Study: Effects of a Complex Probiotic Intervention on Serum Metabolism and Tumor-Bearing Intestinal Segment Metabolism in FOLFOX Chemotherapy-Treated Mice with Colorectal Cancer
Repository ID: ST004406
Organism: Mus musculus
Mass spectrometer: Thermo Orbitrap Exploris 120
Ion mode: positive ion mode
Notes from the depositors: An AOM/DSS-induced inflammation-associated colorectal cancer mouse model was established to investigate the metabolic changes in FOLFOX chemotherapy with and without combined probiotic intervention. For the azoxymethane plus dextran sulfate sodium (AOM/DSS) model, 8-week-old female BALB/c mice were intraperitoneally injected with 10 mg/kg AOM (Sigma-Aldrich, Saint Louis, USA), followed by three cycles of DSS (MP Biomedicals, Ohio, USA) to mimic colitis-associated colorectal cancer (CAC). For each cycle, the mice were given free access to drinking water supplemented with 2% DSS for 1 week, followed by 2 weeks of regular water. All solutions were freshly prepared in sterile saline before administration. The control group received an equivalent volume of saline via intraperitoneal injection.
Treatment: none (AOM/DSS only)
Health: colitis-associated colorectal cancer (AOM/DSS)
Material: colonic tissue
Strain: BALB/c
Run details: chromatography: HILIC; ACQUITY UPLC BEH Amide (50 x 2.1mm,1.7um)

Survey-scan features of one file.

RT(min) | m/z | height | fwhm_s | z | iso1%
3.71 | 523.199 | 1.6e7 | 4 | 1 | 20
3.71 | 762.271 | 9.0e6 | 3 | 1 | 23
3.71 | 780.280 | 8.9e6 | 3 | 1 | 27
3.71 | 658.737 | 6.6e6 | 3 | - | -
3.71 | 530.187 | 5.8e6 | 3 | 2 | 41
3.71 | 283.110 | 5.3e6 | 5 | - | -
3.71 | 262.103 | 5.2e6 | 5 | 2 | 34
3.71 | 522.202 | 4.0e6 | 4 | - | -
3.71 | 787.289 | 4.0e6 | 3 | - | -
3.72 | 226.083 | 4.8e8 | 5 | 1 | 8
3.72 | 362.083 | 2.9e7 | 3 | 1 | 12
3.72 | 523.178 | 2.1e7 | 3 | 1 | 14
3.72 | 505.168 | 1.5e7 | 3 | 1 | 16
3.72 | 361.087 | 6.4e6 | 3 | - | -
3.72 | 248.113 | 3.5e6 | 2 | - | -
3.72 | 404.130 | 3.0e6 | 5 | - | -
3.73 | 248.066 | 2.1e7 | 4 | 1 | 7
3.73 | 336.087 | 6.2e6 | 5 | 1 | 13
3.73 | 264.039 | 4.6e6 | 5 | - | -
3.73 | 517.129 | 3.4e6 | 3 | - | -
3.74 | 216.063 | 2.9e7 | 4 | 1 | 5
3.74 | 495.148 | 8.1e6 | 3 | - | -
3.74 | 481.151 | 4.7e6 | 3 | 1 | 18
3.74 | 130.050 | 4.1e6 | 2 | - | -
3.75 | 238.045 | 1.6e7 | 5 | 1 | 6
3.75 | 431.119 | 1.0e7 | 3 | 1 | 13
3.75 | 453.101 | 5.4e6 | 3 | 1 | 13
3.75 | 304.161 | 4.4e6 | 3 | - | -
3.75 | 668.156 | 3.8e6 | 3 | - | -
3.76 | 148.060 | 3.9e7 | 5 | 1 | 6
3.76 | 154.074 | 1.3e7 | 5 | - | -
3.76 | 104.107 | 6.2e6 | 7 | - | -
3.76 | 290.182 | 5.6e6 | 5 | 1 | 10
3.77 | 130.050 | 6.4e6 | 6 | 1 | 5
3.77 | 260.027 | 4.8e6 | 5 | 1 | 6
3.79 | 175.071 | 1.4e7 | 3 | 1 | 7
3.79 | 246.181 | 3.4e6 | 4 | 1 | 12
3.80 | 262.128 | 9.2e6 | 3 | 1 | 11
3.80 | 317.193 | 6.6e6 | 4 | 1 | 12
3.81 | 120.102 | 4.5e6 | 16 | - | -
